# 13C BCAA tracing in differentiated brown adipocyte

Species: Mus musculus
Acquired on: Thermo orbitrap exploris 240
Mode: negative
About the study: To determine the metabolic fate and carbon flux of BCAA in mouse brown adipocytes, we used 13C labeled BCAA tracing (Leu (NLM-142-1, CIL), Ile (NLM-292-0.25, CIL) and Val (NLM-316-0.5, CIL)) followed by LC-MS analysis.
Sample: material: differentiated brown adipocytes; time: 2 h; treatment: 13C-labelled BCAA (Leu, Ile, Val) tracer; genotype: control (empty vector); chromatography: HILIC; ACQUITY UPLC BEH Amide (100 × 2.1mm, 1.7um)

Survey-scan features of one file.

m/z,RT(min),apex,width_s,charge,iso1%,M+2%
305.045,7.73,1.2e5,16,-,-,-
232.925,7.73,9.6e4,7,-,-,-
195.051,7.73,8.0e4,9,-,-,-
155.002,7.74,9.3e5,21,-,-,-
236.988,7.74,7.2e5,8,1,7,3
235.992,7.74,1.8e5,6,-,-,-
505.073,7.74,1.8e5,3,-,-,-
238.906,7.74,1.2e5,4,-,-,-
290.100,7.74,9.9e4,4,-,-,-
278.968,7.74,7.9e4,4,-,-,-
353.882,7.74,7.6e4,4,-,-,-
138.980,7.76,5.9e5,10,-,-,-
415.062,7.76,5.7e5,3,-,-,-
195.906,7.76,2.7e5,7,-,-,-
288.950,7.76,2.1e5,25,-,-,-
497.065,7.76,1.6e5,3,-,-,-
356.881,7.76,1.1e5,5,-,-,-
196.074,7.76,9.9e4,8,-,-,-
210.972,7.76,8.8e4,24,-,-,-
431.026,7.76,8.7e4,3,-,-,-
237.871,7.76,7.1e4,9,-,-,-
229.012,7.77,1.2e5,12,-,-,-
238.870,7.77,8.1e4,9,-,-,-
235.954,7.78,7.9e5,5,-,-,-
172.958,7.78,6.8e5,6,-,-,-
116.929,7.78,2.6e5,7,-,-,-
313.931,7.78,2.1e5,3,-,-,-
278.001,7.78,2.0e5,4,-,-,-
154.062,7.78,1.7e5,7,-,-,-
236.953,7.78,1.7e5,7,-,-,-
223.020,7.78,1.3e5,7,-,-,-
208.935,7.78,1.2e5,4,-,-,-
240.871,7.78,1.1e5,8,-,-,-
220.983,7.78,1.0e5,6,-,-,-
232.979,7.78,9.1e4,6,-,-,-
196.994,7.78,8.6e4,5,-,-,-
299.006,7.78,8.0e4,6,-,-,-
180.064,7.78,7.2e4,8,-,-,-
323.029,7.80,8.2e5,5,1,11,-
132.030,7.80,6.0e5,9,-,-,-
613.140,7.80,5.7e5,3,1,21,-
272.883,7.80,3.0e5,7,-,-,-
192.911,7.80,1.0e5,7,-,-,-
154.947,7.80,9.9e4,6,-,-,-
216.958,7.81,2.9e5,12,-,-,-
294.935,7.81,2.5e5,7,-,-,-
312.946,7.81,9.6e4,7,-,-,-
401.006,7.81,8.6e4,4,-,-,-
96.970,7.83,8.9e5,2,-,-,-
319.044,7.83,1.9e5,5,1,12,-
621.085,7.83,1.8e5,4,1,22,-
301.033,7.83,1.7e5,4,-,-,-
310.994,7.83,1.3e5,5,-,-,-
118.999,7.83,1.3e5,2,-,-,-
590.007,7.83,9.7e4,3,-,-,-
247.984,7.83,9.1e4,7,-,-,-
232.010,7.84,1.0e6,6,1,4,-
88.988,7.84,8.1e5,8,-,-,-
443.046,7.84,6.5e5,4,1,6,-
192.018,7.84,6.3e5,3,-,-,-
566.123,7.84,5.4e5,6,1,25,9
654.082,7.84,4.1e5,2,-,-,-
288.006,7.84,2.0e5,5,-,-,-
452.036,7.84,1.9e5,4,-,-,-
603.075,7.84,1.8e5,3,-,-,-
174.937,7.84,1.3e5,4,-,-,-
315.012,7.84,1.3e5,3,-,-,-
278.968,7.84,1.3e5,4,-,-,-
465.028,7.84,1.3e5,4,-,-,-
382.056,7.84,1.2e5,3,-,-,-
120.981,7.84,1.1e5,4,-,-,-
547.121,7.84,1.0e5,3,-,-,-
211.026,7.84,9.8e4,2,-,-,-
350.015,7.84,9.8e4,4,-,-,-
382.042,7.84,8.1e4,4,-,-,-
308.978,7.84,7.4e4,4,-,-,-
268.974,7.84,7.4e4,5,-,-,-
470.047,7.84,7.3e4,4,-,-,-
112.986,7.85,8.6e5,18,-,-,-
118.999,7.85,5.8e5,2,-,-,-
119.035,7.85,4.3e5,58,-,-,-
776.084,7.85,3.5e5,3,-,-,-
798.066,7.85,2.4e5,3,1,26,-
378.994,7.85,2.1e5,3,-,-,-
380.999,7.85,1.6e5,3,-,-,-
307.997,7.85,1.3e5,5,-,-,-
415.990,7.85,1.1e5,4,-,-,-
399.010,7.85,9.9e4,3,-,-,-
394.978,7.85,8.6e4,3,-,-,-
643.025,7.85,7.7e4,3,-,-,-
313.992,7.85,7.6e4,3,-,-,-
202.073,7.85,7.4e4,7,-,-,-
604.059,7.85,7.2e4,3,-,-,-
154.975,7.87,4.8e5,7,-,-,-
232.952,7.87,2.9e5,6,-,-,-
347.039,7.87,2.7e5,5,1,11,-
314.014,7.87,1.9e5,7,-,-,-
455.047,7.87,1.8e5,4,-,-,-
303.084,7.87,1.6e5,3,-,-,-
268.013,7.87,7.5e4,4,-,-,-
